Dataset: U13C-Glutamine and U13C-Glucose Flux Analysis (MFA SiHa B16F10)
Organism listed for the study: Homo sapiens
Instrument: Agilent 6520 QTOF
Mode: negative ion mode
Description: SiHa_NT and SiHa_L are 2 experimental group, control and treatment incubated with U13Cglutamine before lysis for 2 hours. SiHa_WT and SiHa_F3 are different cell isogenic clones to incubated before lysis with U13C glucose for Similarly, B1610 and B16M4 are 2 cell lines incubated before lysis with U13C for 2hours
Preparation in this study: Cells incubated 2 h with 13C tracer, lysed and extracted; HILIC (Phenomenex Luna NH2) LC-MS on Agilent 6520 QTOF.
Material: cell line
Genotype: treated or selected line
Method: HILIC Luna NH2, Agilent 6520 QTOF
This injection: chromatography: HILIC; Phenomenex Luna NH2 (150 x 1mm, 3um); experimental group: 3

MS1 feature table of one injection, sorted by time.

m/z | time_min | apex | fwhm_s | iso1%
519.110 | 27.59 | 2.1e3 | 33 | -
330.994 | 27.59 | 1.8e3 | 45 | -
416.876 | 27.59 | 1.3e3 | 10 | -
265.008 | 27.59 | 1.2e3 | 8 | -
360.125 | 27.64 | 1.7e3 | 10 | -
275.882 | 27.64 | 1.6e3 | 32 | -
413.873 | 27.65 | 1.8e3 | 18 | -
361.190 | 27.65 | 1.3e3 | 45 | -
194.905 | 27.67 | 2.3e3 | 11 | -
445.134 | 27.67 | 1.3e3 | 5 | -
418.249 | 27.67 | 1.1e3 | 8 | -
603.066 | 27.69 | 2.3e3 | 28 | -
196.993 | 27.69 | 1.1e3 | 10 | -
192.904 | 27.70 | 2.1e3 | 184 | -
293.175 | 27.70 | 1.3e3 | 21 | -
473.289 | 27.72 | 1.4e3 | 53 | -
223.027 | 27.72 | 1.1e3 | 24 | -
177.042 | 27.74 | 1.9e3 | 6 | -
360.119 | 27.74 | 1.9e3 | 23 | -
311.114 | 27.74 | 1.7e3 | 24 | -
604.066 | 27.74 | 1.3e3 | 25 | -
521.106 | 27.74 | 1.1e3 | 29 | -
390.257 | 27.74 | 1.1e3 | 14 | -
408.159 | 27.75 | 4.1e3 | 23 | -
193.057 | 27.75 | 1.4e3 | 10 | -
427.140 | 27.75 | 1.4e3 | 17 | -
210.921 | 27.77 | 3.5e3 | 86 | -
380.909 | 27.77 | 1.3e3 | 10 | -
345.014 | 27.77 | 1.3e3 | 74 | -
569.097 | 27.77 | 1.3e3 | 27 | 55
254.910 | 27.79 | 1.3e3 | 10 | -
494.955 | 27.80 | 1.1e3 | 18 | -
444.132 | 27.82 | 4.0e3 | 22 | -
272.882 | 27.82 | 1.4e3 | 68 | -
291.096 | 27.82 | 1.1e3 | 7 | -
318.149 | 27.84 | 1.5e3 | 121 | -
195.034 | 27.85 | 2.4e3 | 137 | -
235.114 | 27.85 | 1.3e3 | 17 | -
601.231 | 27.85 | 1.2e3 | 7 | -
307.078 | 27.85 | 1.1e3 | 11 | -
